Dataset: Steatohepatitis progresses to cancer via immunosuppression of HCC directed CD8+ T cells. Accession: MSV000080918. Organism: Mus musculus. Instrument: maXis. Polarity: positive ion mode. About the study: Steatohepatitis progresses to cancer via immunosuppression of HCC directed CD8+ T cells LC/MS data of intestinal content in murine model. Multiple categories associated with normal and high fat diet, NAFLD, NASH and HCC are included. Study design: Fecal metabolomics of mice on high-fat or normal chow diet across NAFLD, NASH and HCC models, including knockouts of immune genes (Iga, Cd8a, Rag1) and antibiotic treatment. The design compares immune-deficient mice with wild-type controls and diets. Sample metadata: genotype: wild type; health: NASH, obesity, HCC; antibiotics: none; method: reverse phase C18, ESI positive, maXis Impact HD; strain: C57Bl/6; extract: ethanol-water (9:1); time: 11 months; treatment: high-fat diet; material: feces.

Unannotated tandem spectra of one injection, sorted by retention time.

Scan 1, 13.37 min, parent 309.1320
309.1300,100
307.1611,18
140.9066,16
140.0625,11
164.0681,9
270.2797,9
184.8910,8
248.1254,5
171.0134,5
107.9684,4

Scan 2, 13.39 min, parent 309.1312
309.1336,100
80.9486,44
174.1146,11
200.9529,11
81.0711,10
167.0820,9
135.1181,9
144.9424,8
143.0771,7
163.1452,7
142.9002,6
307.1458,6
82.9396,5

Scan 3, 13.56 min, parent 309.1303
309.1310,100
184.8893,18
87.0290,11
90.9789,10
121.0815,10
123.0823,8
82.9467,7
250.9596,6
271.9188,6
140.9010,6
307.1429,6
80.9523,6
121.9485,6
181.0776,6
239.0261,6
247.1637,6
241.0359,5
264.1253,4
121.1436,4

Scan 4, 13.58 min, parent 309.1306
309.1331,100
307.2678,20
268.3011,17
307.1557,15
140.9078,13
142.9011,12
266.7779,12
288.1216,12
81.0715,11
140.0007,11
274.0844,11
191.9007,10
261.2197,10
145.0663,9
249.2537,9
269.1371,9
307.0598,8
267.1400,8

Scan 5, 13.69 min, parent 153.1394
153.1397,100
153.1101,18
152.0824,10
152.1127,8

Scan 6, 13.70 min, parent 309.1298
309.1318,100
80.9483,14
82.9455,8
269.2995,8
307.1812,8
90.9803,7
135.1149,7
184.8734,7
140.9001,7
215.0714,6
271.1733,6
293.1700,5
307.2686,5
259.9452,5
293.2090,3

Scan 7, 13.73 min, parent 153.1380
153.1397,100
119.0088,6

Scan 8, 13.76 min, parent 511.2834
142.9386,100
511.2821,39
160.9496,4
216.9212,3
254.1597,2
314.2185,2
111.1202,2
144.9232,2
327.2039,2
177.1345,2
507.8207,2
409.9912,2
83.0856,2
89.9916,2
238.9019,1
508.3441,1
254.9791,1
240.8930,1
343.2231,1
451.0719,1
92.0358,1
143.0140,1

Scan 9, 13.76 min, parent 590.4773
590.4722,100
142.9387,48
587.5104,34
511.2829,20
588.5004,18
588.5510,15
475.3268,13
587.4150,13
529.2852,11
174.0333,7
588.3855,7
429.2567,7
214.1784,6
588.8741,6
512.2900,6
523.4662,6
164.0029,6
587.3055,6
90.9778,6
420.8896,5
531.3894,5
97.1009,5

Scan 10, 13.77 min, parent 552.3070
142.9378,100
511.2830,100
512.2690,19
550.6255,15
513.2802,14
494.3676,6
529.2968,6
531.2895,6
326.9227,5
144.9382,5
219.0727,5
260.1853,5
359.3266,5
449.3707,4
493.3821,4
514.2825,4
237.0883,4
382.9562,4
511.6882,4
219.1061,4
331.1720,4
237.1050,4

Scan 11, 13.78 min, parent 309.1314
309.1308,100
80.9505,15
307.2550,12
90.9629,9
109.1027,9
231.0523,8
187.1430,8
129.0714,8
307.1532,7
98.9864,7
164.0967,7
243.2068,7
270.2737,6
174.9354,5
107.9704,5
268.3016,5

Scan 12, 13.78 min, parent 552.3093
142.9390,100
511.2817,52
550.6308,13
529.2861,10
513.2830,8
530.3078,8
512.2856,6
329.2442,6
425.2227,5
482.8931,5
330.2490,5
493.3494,5
549.4365,5
84.0488,4
532.5582,4
144.9343,4
242.1630,4
297.0923,4
331.2653,4
515.3732,4
550.4369,4
206.8987,3

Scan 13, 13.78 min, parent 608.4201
608.4244,100
164.9207,27
605.4385,11
606.4542,7
330.2529,5
570.2418,5
606.5555,5
571.2661,4
135.0913,4
565.2603,4
486.0908,4
140.0704,4
254.9554,4
371.1678,3
437.9908,3
605.5497,3
560.1722,3
605.4936,3
335.0605,3
370.3580,3
491.3565,3
527.4805,3

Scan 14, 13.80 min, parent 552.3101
142.9407,100
511.2806,98
512.2847,18
549.4323,14
513.2888,12
529.2924,12
550.6376,9
330.2487,8
96.9226,6
552.3043,5
498.2587,5
493.3633,5
331.2627,5
533.3081,4
511.2026,4
530.0699,4
537.9963,4
214.1052,4
223.0638,4
279.9780,4
329.2680,4
406.1902,4

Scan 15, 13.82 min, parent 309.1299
309.1273,100
240.9115,13
95.0895,12
145.0727,9
177.1679,9
116.9738,8
86.0609,8
140.8910,8
175.0350,7
195.2064,7
288.0961,6
80.9477,5
261.2318,5
275.2675,5

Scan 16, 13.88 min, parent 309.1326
309.1293,100
137.0945,11
109.1016,9
82.9471,8
262.2269,8
307.2677,8
297.9043,7
249.2231,7
101.0696,6
243.2060,5
181.0840,5
289.1814,5

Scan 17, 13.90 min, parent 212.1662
212.1650,100
170.1938,64
130.0906,53
123.1230,30
168.0754,22

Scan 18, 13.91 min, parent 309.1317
309.1312,100
140.9048,40
82.9404,17
266.9628,16
270.2706,14
162.9922,13
137.1308,12
265.1017,12
90.9760,11
229.0202,11
80.9503,11
245.1896,10
241.0342,10
288.1127,9
307.1653,8
242.8554,7

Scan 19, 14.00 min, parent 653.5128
653.5089,100
651.9547,13
651.4901,7
346.2476,7
609.4887,5
264.2729,5
193.1156,4
651.7016,4
85.1092,4
150.1026,4
142.9369,4
347.2407,3
651.4407,3
179.1053,3
650.3690,3
247.1639,3
268.9987,3
530.4190,3
651.5679,3
561.0200,3
650.1203,3
111.1187,3

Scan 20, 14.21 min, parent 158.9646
90.9777,100
158.9620,10

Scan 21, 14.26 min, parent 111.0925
97.0119,100
88.0069,79
106.0161,54
111.0913,44
89.0063,35
78.9999,31
109.0192,23
84.0017,16
107.0126,15
100.0137,14
87.0065,11
96.0101,10
86.9326,7
101.0115,7
102.9468,7

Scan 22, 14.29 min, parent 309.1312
309.1292,100
140.9032,11
224.9868,10
82.9500,9
190.0546,8
252.1454,7
243.2198,7
80.9467,6
90.9769,6
175.9555,6
107.9678,5
175.1492,5
268.3018,4

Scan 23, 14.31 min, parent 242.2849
242.2825,100
107.9679,25
116.9730,12
202.9872,9
220.8769,8
181.0922,8
198.2181,5

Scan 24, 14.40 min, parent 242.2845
242.2820,100
90.9784,45
107.9668,23
159.0949,15
81.0732,11
157.9978,11
184.8883,11
138.9078,10
173.0800,10
134.0863,8
226.1819,8

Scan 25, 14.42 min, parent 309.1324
309.1318,100
90.9800,22
197.9923,20
191.0224,12
259.9171,11
240.9099,10
118.0887,10
238.9152,10
203.1245,9
206.0664,9
160.1141,8
172.0326,8
107.9652,8
140.9039,8
207.9833,7
267.0614,7
251.1134,7

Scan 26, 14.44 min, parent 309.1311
309.1296,100
80.9498,14
97.1019,10
82.9478,9
174.9138,9
242.8556,9
90.9645,9
176.1464,8
203.1216,8
223.1722,8
97.0652,8
138.9060,8
142.8949,8
192.0748,8
267.0204,8
272.1233,7
136.0909,7
307.1871,7
242.9260,7
83.0878,6
243.0290,6
260.8647,6

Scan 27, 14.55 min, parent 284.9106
216.9208,100
218.9218,32
80.9513,20
263.8847,19
243.8808,16
82.9478,16
226.9464,15
258.1328,15
283.1147,13
133.0878,13
222.8374,13
188.1240,12
249.0680,11
128.9523,11
135.1178,11
216.8657,10
283.0126,10
137.0299,10
283.2865,10
245.8751,9
217.0456,8
242.2819,8

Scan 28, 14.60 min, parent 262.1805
262.1782,100
245.1591,6
121.9676,5
220.8746,5
207.0972,5
84.0817,5
191.0067,5
89.9958,4
128.9442,4
161.0949,4
165.0999,4
206.1177,4
237.9974,4
189.0914,4
150.1017,3
219.1539,3
220.1739,3
236.9122,3
162.9668,2
238.0298,2
199.9236,2

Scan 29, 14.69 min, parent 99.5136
97.0112,100
88.0067,52
98.0076,20
79.0017,20
93.0034,7
78.9834,6
92.9513,4
93.9462,4
96.0121,4

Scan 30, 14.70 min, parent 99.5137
97.0111,100
88.0058,59
87.0057,15
98.0095,12
79.0015,10
89.0053,7
96.0091,6
91.0094,4
78.0009,4
93.0069,3
92.9446,3
74.9402,2

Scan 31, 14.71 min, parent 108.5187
87.0060,100
98.0153,44
96.0107,38
98.9535,18
77.9667,12
78.0005,10
78.8946,9
86.0075,9
91.0099,8
79.0004,6
89.9524,6
88.0065,5

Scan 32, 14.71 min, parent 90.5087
88.0058,100
87.0059,67
78.9995,8
77.9995,7
83.9985,6
89.0045,3
79.0206,3
82.9976,2
87.0661,2
88.1064,1

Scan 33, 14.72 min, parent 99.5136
97.0112,100
88.0061,69
87.0056,53
96.0102,34
79.0005,24
98.0084,22
89.0040,8
78.0009,6
82.9998,5
92.9491,4
90.9485,4
74.9401,3
83.9965,3
92.9918,2
97.1228,2

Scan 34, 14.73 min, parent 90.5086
87.0056,100
88.0059,42
78.0011,10
79.0016,7
88.0270,4
79.0194,3
89.0040,2
82.9965,2

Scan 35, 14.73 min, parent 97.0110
87.0067,100
95.0133,54
78.0015,44
86.0110,27
82.9967,14

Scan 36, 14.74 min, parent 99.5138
87.0056,100
97.0108,99
96.0100,81
88.0064,53
78.0009,34
79.0013,18
98.0093,17
89.0028,15
90.9506,10
74.9395,7
79.0199,5
89.0545,5
82.9657,4
90.0086,4
82.9990,4
95.9865,4
82.9052,3
88.0841,3

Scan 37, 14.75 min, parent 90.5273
87.0057,100
88.0056,25
78.0007,12
88.0242,10
79.0014,8
89.0032,2
79.9986,1
79.0195,1
83.9982,1

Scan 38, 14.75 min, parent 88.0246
86.0081,100
78.0017,71
78.9993,32
77.0019,19
85.0456,17
83.0011,11

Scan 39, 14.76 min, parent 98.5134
87.0054,100
96.0106,65
78.0009,21
88.0057,18
97.0106,15
86.0073,6
89.0033,6
79.0024,4
95.0118,4
90.0124,3
77.0015,3
89.0316,3
86.8993,3
92.0913,3
88.9518,2

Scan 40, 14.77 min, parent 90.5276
87.0057,100
78.0006,18
88.0054,10
88.0257,5
79.0016,3
82.9991,2

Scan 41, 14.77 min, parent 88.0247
86.0091,100
77.9997,43

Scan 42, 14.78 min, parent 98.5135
87.0063,100
96.0111,50
78.0007,24
86.0082,18
88.0057,17
97.0110,10
95.0129,7
90.9472,4
79.0020,4
94.0111,3
77.0037,2
88.0255,2
90.0041,2
86.9566,2
89.9781,2
87.0554,2

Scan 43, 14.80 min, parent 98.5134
87.0059,100
96.0113,63
78.0010,12
86.0089,11
88.0071,7
77.0053,4
97.0080,3
90.0114,2
90.9460,2
89.0089,2
95.0134,2
78.9994,2
82.9992,2
96.8592,2

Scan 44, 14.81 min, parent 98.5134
87.0059,100
96.0112,79
78.0009,23
97.0116,11
88.0059,9
86.0090,7
90.0126,5
95.0117,4
82.9973,4
90.9497,4
91.0897,2

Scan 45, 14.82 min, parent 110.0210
87.0060,100
96.0104,42
99.0143,29
78.0008,24
98.0155,13
86.0087,11
88.0059,6
99.9480,6
90.0114,4
95.0138,4
97.0117,3
82.9992,3
90.9487,2
105.0157,2
77.0038,2
89.0073,1

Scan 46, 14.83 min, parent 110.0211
87.0059,100
96.0106,41
99.0143,28
78.0010,20
98.0167,10
86.0075,9
99.9490,6
82.9991,3
88.0064,2
95.0124,2
90.9494,2
97.0099,2
110.0190,2
90.0085,2
105.0158,2
77.0020,1
89.0104,1
108.0171,1

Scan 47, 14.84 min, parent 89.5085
87.0057,100
78.0008,18
86.0078,9
77.0030,3
82.9986,2

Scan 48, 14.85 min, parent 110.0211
87.0057,100
96.0109,40
99.0146,36
78.0006,18
86.0079,9
98.0155,6
105.0166,5
99.9491,4
82.9979,4
110.0209,3
95.0123,2
90.0092,2
97.0089,2
108.0203,2
90.9503,1
77.0035,1
88.0058,1
100.0141,1

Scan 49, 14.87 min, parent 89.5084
87.0058,100
78.0008,16
86.0081,15
82.9989,2
77.0034,2

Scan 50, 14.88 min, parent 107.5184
86.0082,100
95.0124,77
77.0024,54
87.0047,38
97.9541,38
76.9902,10
84.0178,9
93.0209,8
99.9475,7

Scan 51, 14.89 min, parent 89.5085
87.0057,100
78.0008,17
86.0082,7
82.9993,3
77.0034,1

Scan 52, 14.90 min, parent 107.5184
86.0100,100
75.0111,40
87.0044,34
77.0046,26
104.0207,26
98.0164,25
100.0149,24
77.9969,22
78.9996,22
93.0206,19
104.0401,17
97.9516,16
96.8959,12
104.9821,9
86.0530,8

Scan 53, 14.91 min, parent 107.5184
86.0079,100
77.0033,40
87.0049,15
75.0097,15
77.9997,14
74.9993,12
104.0167,12
96.0102,10
95.0111,10
77.0221,9
84.0165,9
88.9523,9

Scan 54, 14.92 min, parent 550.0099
526.9933,100
527.4959,26
115.9602,20
133.9702,10
525.9921,7
527.9896,6
247.9325,5
538.5048,5
116.9604,3
528.4960,3
453.9468,3
92.9448,3
545.9532,3
151.9828,2
229.9211,2
529.0023,2
537.0012,2
393.8653,2
470.9865,2
74.9370,2
95.0118,2
438.2198,2

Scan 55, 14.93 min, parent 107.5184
86.0092,100
93.0213,45
77.0047,25
95.0131,22
104.0356,19
99.0115,18
80.9403,16
97.9504,16
104.0213,16
75.0144,13
81.9997,13
86.0642,13
88.9528,9

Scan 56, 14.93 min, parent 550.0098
526.9929,100
527.4963,26
115.9611,23
133.9714,16
538.5052,10
525.9911,7
247.9357,4
527.9940,3
537.9955,3
113.9644,3
517.9974,3
526.4947,3
321.9269,2
453.9607,2
250.9091,2
525.9495,2
536.9929,2
470.9780,2
117.9610,2
537.4970,2
92.9454,2
545.9564,2

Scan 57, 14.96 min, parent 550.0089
526.9949,100
538.5012,98
115.9610,28
527.4967,27
539.0043,20
539.5040,16
526.5010,11
133.9695,11
540.5059,10
527.9968,9
537.5094,8
525.9949,7
166.9406,6
539.9955,5
545.9612,4
517.9862,4
116.9623,3
528.9918,3
519.0115,3
184.9526,3
74.9345,2
433.9409,2

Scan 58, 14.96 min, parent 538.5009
519.0078,100
510.0073,74
498.4929,55
475.1100,30
515.1446,26
509.9206,25
133.9677,23
381.9114,23
282.8829,22
511.0110,22
494.7720,22
379.2729,20
454.9421,20
505.3252,20
337.1779,19
394.7707,19
274.8949,19
513.6247,19
486.7757,18
351.9201,17
471.0980,17
518.1552,17

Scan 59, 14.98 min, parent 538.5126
510.0063,100
519.0099,36
498.4991,21
498.1804,18
475.1108,16
482.7830,16
476.2927,15
488.2541,14
466.7556,13
474.8160,12
348.9865,12
411.2635,12
461.2675,12
495.2299,12
498.1242,12
475.2658,11
487.9404,11
424.5169,11
278.8951,10
431.1258,10
497.0670,10
335.8593,10

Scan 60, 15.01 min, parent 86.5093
74.9389,100
82.9998,100
78.0027,95
84.9620,71
84.0164,32
80.0828,19

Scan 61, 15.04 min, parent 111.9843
87.0047,100
96.0095,26
77.9995,21
99.0134,11
99.9480,11
90.9480,7
97.0092,5
88.0052,5
100.9436,3
82.9974,3
98.0081,2
109.9446,2
90.0088,1
89.0039,1
